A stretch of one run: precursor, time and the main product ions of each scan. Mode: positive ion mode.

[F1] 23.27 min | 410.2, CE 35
m/z 357.0 / 11, 374.9 / 16, 392.8 / 999, 401.2 / 27, 401.9 / 11.

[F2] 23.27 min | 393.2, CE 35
m/z 127.0 / 32, 129.2 / 50, 145.0 / 36, 146.2 / 21, 147.1 / 40, 229.2 / 14, 231.1 / 243, 247.2 / 18, 249.0 / 400, 273.2 / 22, 333.1 / 26, 341.0 / 26, 358.4 / 24, 359.1 / 40, 376.0 / 148, 376.8 / 999, 385.4 / 12, 386.4 / 15.

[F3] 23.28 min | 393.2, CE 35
m/z 127.0 / 270, 145.0 / 999, 187.1 / 31, 213.1 / 18, 231.0 / 51, 235.2 / 10, 249.0 / 36, 339.1 / 90, 357.0 / 453, 374.3 / 90, 375.0 / 629.

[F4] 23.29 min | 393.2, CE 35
m/z 127.0 / 32, 129.0 / 59, 145.0 / 22, 146.9 / 52, 213.1 / 12, 231.0 / 252, 248.9 / 431, 333.2 / 22, 341.2 / 19, 358.9 / 60, 375.6 / 73, 376.3 / 221, 376.9 / 999, 386.4 / 10.

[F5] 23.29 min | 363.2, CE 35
m/z 131.0 / 136, 133.1 / 193, 147.1 / 59, 161.1 / 505, 171.1 / 64, 187.1 / 102, 189.1 / 728, 201.1 / 67, 207.1 / 187, 215.2 / 83, 227.2 / 104, 231.1 / 79, 233.2 / 118, 239.2 / 49, 257.2 / 872, 275.1 / 999, 303.2 / 101, 317.2 / 131.

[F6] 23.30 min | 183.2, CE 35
m/z 74.0 / 116, 75.1 / 73, 101.0 / 999, 102.1 / 955.

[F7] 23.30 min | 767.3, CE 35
m/z 257.3 / 12, 389.3 / 76, 391.3 / 34, 521.2 / 999, 522.3 / 20, 537.2 / 14, 625.3 / 15, 629.3 / 18, 643.2 / 703, 644.3 / 243, 645.2 / 19, 679.3 / 12, 705.3 / 16, 749.2 / 120.

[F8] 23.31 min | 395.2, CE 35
m/z 127.0 / 24, 129.1 / 50, 145.0 / 25, 146.0 / 13, 147.0 / 35, 230.9 / 223, 248.9 / 326, 333.2 / 17, 341.2 / 15, 358.0 / 19, 359.0 / 32, 376.0 / 263, 376.8 / 999.

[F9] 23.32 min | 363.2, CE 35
m/z 131.0 / 158, 133.1 / 158, 147.1 / 69, 161.0 / 421, 171.2 / 53, 187.1 / 93, 189.1 / 704, 207.2 / 146, 211.1 / 52, 215.2 / 62, 227.2 / 97, 231.2 / 65, 233.1 / 189, 257.2 / 805, 275.2 / 999, 285.2 / 56, 303.1 / 124, 317.2 / 118.

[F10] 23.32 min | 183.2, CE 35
m/z 74.0 / 137, 75.1 / 87, 101.1 / 999, 102.1 / 998.

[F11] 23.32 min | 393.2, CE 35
m/z 127.1 / 207, 145.0 / 846, 149.1 / 14, 186.6 / 16, 213.1 / 21, 231.2 / 33, 248.8 / 18, 271.2 / 34, 323.5 / 31, 331.1 / 17, 339.1 / 91, 347.3 / 17, 357.0 / 341, 364.3 / 16, 371.1 / 20, 374.9 / 999, 376.0 / 16, 384.6 / 30.

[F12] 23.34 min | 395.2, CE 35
m/z 127.1 / 21, 129.2 / 29, 145.0 / 16, 146.2 / 18, 147.1 / 30, 231.0 / 201, 248.9 / 283, 333.1 / 17, 340.9 / 15, 358.1 / 19, 359.0 / 21, 376.0 / 189, 376.8 / 999.

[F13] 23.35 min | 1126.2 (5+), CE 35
m/z 1091.8 / 576, 1096.7 / 211, 1106.1 / 209, 1107.9 / 300, 1291.8 / 324, 1333.6 / 234, 1341.4 / 254, 1343.7 / 215, 1344.7 / 324, 1345.5 / 255, 1361.6 / 419, 1365.9 / 999, 1366.6 / 565, 1370.3 / 535, 1377.5 / 321, 1378.5 / 407, 1382.0 / 381, 1382.8 / 348.

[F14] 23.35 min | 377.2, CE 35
m/z 110.9 / 34, 127.0 / 231, 129.0 / 482, 145.0 / 87, 157.1 / 26, 175.1 / 77, 203.2 / 49, 213.0 / 40, 221.2 / 58, 230.9 / 999, 247.4 / 40, 248.9 / 928, 317.2 / 508, 318.2 / 124, 341.2 / 45, 358.3 / 34, 359.1 / 189, 368.0 / 107.

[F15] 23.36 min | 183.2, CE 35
m/z 74.0 / 133, 75.1 / 74, 101.1 / 999, 102.1 / 960.

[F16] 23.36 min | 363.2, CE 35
m/z 115.1 / 50, 131.1 / 120, 133.1 / 172, 147.0 / 60, 161.1 / 374, 171.2 / 56, 187.1 / 122, 189.1 / 883, 201.0 / 49, 207.1 / 233, 215.1 / 85, 227.1 / 73, 231.1 / 49, 233.1 / 222, 257.1 / 796, 275.1 / 999, 303.3 / 134, 317.2 / 112.

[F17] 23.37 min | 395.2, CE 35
m/z 127.0 / 24, 129.1 / 38, 145.1 / 25, 146.1 / 10, 147.1 / 25, 213.1 / 10, 231.0 / 246, 248.9 / 270, 333.2 / 15, 358.1 / 20, 359.0 / 28, 375.0 / 19, 376.2 / 303, 376.8 / 999.

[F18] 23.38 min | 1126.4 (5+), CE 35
m/z 1092.4 / 645, 1096.6 / 335, 1102.4 / 278, 1291.9 / 599, 1340.8 / 382, 1341.6 / 384, 1344.8 / 293, 1345.5 / 412, 1361.4 / 297, 1362.3 / 294, 1365.5 / 684, 1366.2 / 999, 1366.9 / 753, 1370.6 / 521, 1378.0 / 374, 1378.7 / 398, 1382.1 / 399, 1382.9 / 519.

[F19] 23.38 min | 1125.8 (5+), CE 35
m/z 1091.7 / 639, 1106.0 / 267, 1107.6 / 249, 1291.3 / 330, 1319.8 / 277, 1340.3 / 348, 1341.2 / 244, 1343.9 / 240, 1344.8 / 316, 1361.2 / 274, 1364.9 / 462, 1365.6 / 410, 1366.2 / 999, 1370.0 / 506, 1377.7 / 361, 1378.6 / 443, 1382.0 / 694, 1384.6 / 290.

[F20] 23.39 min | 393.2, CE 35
m/z 127.0 / 245, 144.9 / 999, 213.1 / 20, 231.0 / 54, 245.2 / 23, 249.0 / 37, 271.3 / 28, 333.1 / 34, 339.0 / 71, 347.2 / 31, 351.3 / 34, 356.4 / 36, 357.0 / 383, 364.3 / 32, 374.4 / 143, 375.0 / 952, 379.2 / 25, 384.4 / 66.

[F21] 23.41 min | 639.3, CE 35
m/z 401.2 / 10, 471.2 / 38, 472.3 / 11, 482.4 / 10, 483.2 / 45, 484.2 / 14, 500.4 / 18, 501.2 / 56, 502.2 / 13, 593.3 / 40, 594.3 / 14, 611.3 / 21, 619.2 / 87, 620.4 / 290, 621.3 / 999, 622.2 / 337.

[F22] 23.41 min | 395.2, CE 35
m/z 127.0 / 21, 129.1 / 41, 145.0 / 21, 146.9 / 30, 213.1 / 44, 231.0 / 203, 248.9 / 270, 333.1 / 14, 341.2 / 16, 358.2 / 14, 358.9 / 29, 375.9 / 137, 376.8 / 999, 381.3 / 16, 385.8 / 30.

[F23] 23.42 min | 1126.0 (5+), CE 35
m/z 1091.6 / 319, 1291.8 / 255, 1336.6 / 229, 1340.9 / 456, 1341.6 / 200, 1344.4 / 338, 1345.6 / 373, 1361.5 / 363, 1364.8 / 271, 1365.6 / 334, 1366.3 / 999, 1370.4 / 491, 1377.4 / 207, 1378.1 / 601, 1379.0 / 239, 1381.8 / 245, 1382.4 / 443, 1384.8 / 250.

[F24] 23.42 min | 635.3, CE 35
m/z 468.3 / 27, 480.2 / 41, 498.3 / 51, 589.4 / 41, 607.4 / 21, 617.2 / 999.

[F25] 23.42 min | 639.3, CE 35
m/z 471.5 / 13, 472.4 / 17, 483.3 / 15, 484.2 / 29, 501.2 / 12, 502.2 / 40, 594.3 / 39, 622.2 / 999.

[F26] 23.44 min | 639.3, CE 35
m/z 471.2 / 30, 483.2 / 53, 484.3 / 14, 500.2 / 19, 501.2 / 67, 502.2 / 16, 593.3 / 39, 594.4 / 12, 619.3 / 102, 620.5 / 424, 621.3 / 999, 622.2 / 396.

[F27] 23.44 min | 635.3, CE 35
m/z 468.2 / 27, 480.2 / 42, 498.1 / 48, 589.3 / 39, 607.3 / 12, 617.2 / 999.

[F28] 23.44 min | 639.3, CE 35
m/z 472.3 / 21, 483.2 / 14, 484.2 / 32, 501.2 / 18, 502.2 / 39, 594.2 / 39, 622.2 / 999.

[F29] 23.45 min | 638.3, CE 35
m/z 470.3 / 22, 482.2 / 47, 483.3 / 14, 500.2 / 46, 501.2 / 15, 592.3 / 41, 619.4 / 291, 620.3 / 999.

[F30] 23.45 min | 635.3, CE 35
m/z 468.2 / 11, 469.2 / 18, 480.3 / 14, 481.3 / 31, 498.2 / 19, 499.2 / 35, 590.4 / 37, 617.4 / 131, 618.3 / 999.

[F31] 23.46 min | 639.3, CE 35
m/z 470.5 / 11, 471.2 / 40, 482.2 / 13, 483.1 / 54, 484.3 / 23, 500.3 / 22, 501.1 / 48, 593.3 / 43, 594.3 / 12, 619.4 / 118, 620.5 / 332, 621.3 / 999, 622.2 / 370.

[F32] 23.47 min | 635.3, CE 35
m/z 468.2 / 26, 480.2 / 48, 498.2 / 45, 589.2 / 35, 617.3 / 999.

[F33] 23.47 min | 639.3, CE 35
m/z 471.2 / 12, 472.3 / 23, 483.2 / 13, 484.3 / 38, 501.3 / 19, 502.2 / 35, 594.2 / 48, 621.6 / 91, 622.2 / 999.

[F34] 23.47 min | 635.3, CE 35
m/z 469.3 / 15, 480.2 / 12, 481.3 / 36, 498.3 / 22, 499.3 / 30, 590.4 / 35, 618.1 / 999.

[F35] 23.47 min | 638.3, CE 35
m/z 470.3 / 19, 482.3 / 36, 483.4 / 14, 499.4 / 11, 500.2 / 48, 501.2 / 17, 591.3 / 10, 592.3 / 44, 619.2 / 270, 620.3 / 999.

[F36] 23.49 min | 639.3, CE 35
m/z 471.3 / 27, 482.2 / 12, 483.2 / 52, 484.2 / 19, 500.1 / 17, 501.2 / 53, 502.2 / 14, 592.6 / 16, 593.4 / 36, 594.4 / 10, 619.3 / 87, 620.2 / 249, 621.2 / 999, 622.3 / 300.

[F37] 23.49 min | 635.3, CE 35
m/z 468.2 / 28, 480.2 / 42, 498.1 / 45, 589.3 / 34, 617.2 / 999.

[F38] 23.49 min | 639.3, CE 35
m/z 472.3 / 20, 483.3 / 12, 484.3 / 34, 501.3 / 16, 502.3 / 36, 594.4 / 37, 622.2 / 999.

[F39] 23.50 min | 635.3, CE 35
m/z 469.2 / 21, 480.2 / 14, 481.3 / 34, 498.1 / 20, 499.2 / 44, 590.4 / 34, 617.5 / 146, 618.2 / 999.

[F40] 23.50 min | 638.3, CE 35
m/z 470.2 / 20, 482.3 / 39, 499.4 / 11, 500.2 / 54, 501.1 / 16, 591.3 / 11, 592.3 / 39, 619.4 / 374, 620.3 / 999.

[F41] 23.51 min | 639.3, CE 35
m/z 470.3 / 10, 471.3 / 28, 482.2 / 10, 483.2 / 53, 484.3 / 13, 500.3 / 20, 501.2 / 54, 502.3 / 11, 592.6 / 20, 593.3 / 24, 594.3 / 17, 619.3 / 153, 620.3 / 243, 621.2 / 999, 622.3 / 292.

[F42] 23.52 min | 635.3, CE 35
m/z 468.2 / 29, 480.3 / 42, 498.2 / 49, 589.3 / 39, 617.2 / 999.

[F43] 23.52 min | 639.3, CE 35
m/z 472.3 / 21, 483.2 / 12, 484.2 / 36, 501.3 / 16, 502.2 / 42, 594.3 / 44, 622.2 / 999.

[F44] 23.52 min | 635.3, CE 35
m/z 468.3 / 11, 469.3 / 15, 480.2 / 16, 481.2 / 37, 498.3 / 23, 499.3 / 38, 590.3 / 36, 617.4 / 176, 618.3 / 999.

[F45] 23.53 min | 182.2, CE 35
m/z 83.0 / 92, 100.1 / 999.

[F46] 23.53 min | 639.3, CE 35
m/z 401.3 / 11, 471.2 / 35, 482.4 / 12, 483.2 / 50, 484.2 / 12, 500.2 / 24, 501.2 / 66, 502.1 / 17, 592.5 / 17, 593.3 / 43, 594.3 / 18, 611.3 / 16, 619.3 / 153, 620.4 / 363, 621.3 / 999, 622.2 / 327.

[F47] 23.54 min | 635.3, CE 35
m/z 468.2 / 25, 480.2 / 44, 498.2 / 52, 589.4 / 48, 607.3 / 11, 617.2 / 999.

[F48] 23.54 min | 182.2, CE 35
m/z 83.1 / 93, 100.1 / 999.

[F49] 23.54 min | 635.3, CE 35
m/z 468.4 / 13, 469.3 / 21, 480.4 / 15, 481.3 / 37, 498.3 / 19, 499.2 / 35, 589.9 / 15, 590.5 / 33, 608.3 / 13, 617.4 / 100, 618.3 / 999.

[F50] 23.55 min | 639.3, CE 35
m/z 472.2 / 19, 483.2 / 13, 484.2 / 37, 501.2 / 15, 502.2 / 45, 594.3 / 45, 612.3 / 16, 622.1 / 999.

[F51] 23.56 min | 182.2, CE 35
m/z 55.1 / 13, 83.0 / 95, 84.1 / 11, 98.1 / 17, 100.1 / 999, 101.1 / 117.

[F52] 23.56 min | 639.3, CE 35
m/z 471.3 / 23, 475.2 / 20, 483.2 / 44, 501.2 / 51, 592.6 / 13, 593.4 / 57, 611.2 / 31, 621.2 / 999.

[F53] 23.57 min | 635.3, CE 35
m/z 398.3 / 11, 468.3 / 26, 480.2 / 47, 498.2 / 44, 589.3 / 49, 607.2 / 20, 617.2 / 999.

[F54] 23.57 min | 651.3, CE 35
m/z 414.3 / 40, 496.3 / 16, 514.2 / 29, 605.4 / 71, 633.2 / 999.

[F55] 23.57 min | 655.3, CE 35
m/z 417.3 / 43, 499.3 / 14, 517.2 / 30, 609.3 / 84, 636.5 / 251, 637.2 / 999.

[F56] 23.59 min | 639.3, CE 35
m/z 401.2 / 10, 457.3 / 18, 471.2 / 23, 473.0 / 12, 475.3 / 34, 483.3 / 38, 501.2 / 49, 592.6 / 32, 593.3 / 84, 610.4 / 13, 611.2 / 65, 620.4 / 220, 621.2 / 999.

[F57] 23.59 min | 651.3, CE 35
m/z 414.2 / 41, 496.3 / 12, 514.3 / 26, 605.3 / 66, 633.2 / 999.

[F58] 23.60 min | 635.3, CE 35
m/z 454.2 / 10, 468.2 / 24, 472.3 / 18, 480.2 / 42, 498.2 / 46, 589.3 / 77, 607.4 / 49, 617.3 / 999.

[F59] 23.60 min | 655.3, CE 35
m/z 417.2 / 40, 499.2 / 16, 517.2 / 30, 609.3 / 67, 637.1 / 999.

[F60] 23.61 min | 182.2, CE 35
m/z 83.1 / 77, 100.1 / 999, 101.1 / 87.

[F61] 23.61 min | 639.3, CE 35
m/z 457.3 / 24, 471.3 / 17, 473.2 / 15, 475.2 / 51, 483.3 / 38, 501.2 / 51, 592.2 / 13, 593.4 / 124, 603.4 / 12, 610.4 / 18, 611.2 / 86, 620.4 / 118, 621.3 / 999.

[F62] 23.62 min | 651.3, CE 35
m/z 414.2 / 54, 496.3 / 23, 514.3 / 37, 605.3 / 65, 633.2 / 999.

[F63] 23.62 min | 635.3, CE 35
m/z 454.3 / 14, 468.2 / 20, 470.2 / 10, 472.2 / 34, 480.2 / 39, 498.3 / 42, 589.3 / 93, 607.2 / 80, 617.3 / 999.

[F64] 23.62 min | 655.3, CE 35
m/z 417.3 / 49, 499.2 / 21, 517.1 / 55, 609.3 / 62, 637.1 / 999.

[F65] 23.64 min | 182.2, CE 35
m/z 83.0 / 90, 98.1 / 12, 100.1 / 999, 101.1 / 116.

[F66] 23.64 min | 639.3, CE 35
m/z 457.2 / 27, 473.0 / 18, 474.7 / 17, 475.4 / 38, 483.3 / 31, 501.1 / 45, 593.2 / 127, 603.4 / 12, 610.2 / 14, 611.3 / 109, 621.1 / 999.

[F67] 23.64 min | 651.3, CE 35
m/z 277.2 / 11, 414.2 / 74, 496.3 / 24, 514.2 / 69, 605.3 / 65, 633.2 / 999.

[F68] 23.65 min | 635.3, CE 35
m/z 398.3 / 12, 454.2 / 19, 468.2 / 16, 470.2 / 15, 472.2 / 50, 480.2 / 37, 498.2 / 48, 589.3 / 100, 607.3 / 106, 617.2 / 999.

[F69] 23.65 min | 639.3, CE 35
m/z 402.2 / 14, 448.2 / 12, 458.3 / 34, 472.1 / 17, 474.2 / 21, 475.2 / 34, 476.2 / 70, 483.2 / 12, 484.3 / 38, 501.5 / 20, 502.2 / 43, 593.5 / 31, 594.2 / 223, 604.2 / 22, 611.4 / 28, 612.2 / 202, 621.7 / 202, 622.3 / 999.

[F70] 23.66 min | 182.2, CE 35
m/z 55.0 / 15, 83.1 / 98, 98.1 / 16, 100.1 / 999, 101.1 / 153, 163.3 / 14.

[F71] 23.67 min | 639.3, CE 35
m/z 401.4 / 14, 447.3 / 11, 457.3 / 34, 471.2 / 15, 473.1 / 25, 475.3 / 78, 483.1 / 41, 501.3 / 46, 592.5 / 25, 593.3 / 167, 603.4 / 18, 610.6 / 47, 611.3 / 127, 620.5 / 167, 621.2 / 999.

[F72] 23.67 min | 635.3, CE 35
m/z 454.3 / 22, 468.2 / 14, 470.1 / 18, 472.2 / 56, 480.2 / 34, 498.1 / 50, 589.2 / 119, 599.4 / 11, 607.2 / 139, 617.2 / 999.

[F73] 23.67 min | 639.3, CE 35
m/z 448.2 / 12, 457.2 / 19, 458.2 / 27, 472.3 / 12, 474.1 / 22, 475.3 / 43, 476.2 / 60, 483.2 / 16, 484.2 / 34, 501.3 / 23, 502.1 / 34, 593.5 / 38, 594.3 / 198, 604.2 / 15, 611.3 / 49, 612.2 / 203, 621.4 / 151, 622.3 / 999.

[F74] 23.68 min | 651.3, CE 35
m/z 277.1 / 13, 414.2 / 85, 472.2 / 17, 496.2 / 36, 498.1 / 11, 514.2 / 107, 605.3 / 62, 615.3 / 11, 623.3 / 11, 633.2 / 999.

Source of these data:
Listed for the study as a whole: Physcomitrium patens, blank sample
Instrument: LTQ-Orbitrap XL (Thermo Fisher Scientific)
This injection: tissue: gametophore; treatment: 15N treatment; strain: Gransden
Project: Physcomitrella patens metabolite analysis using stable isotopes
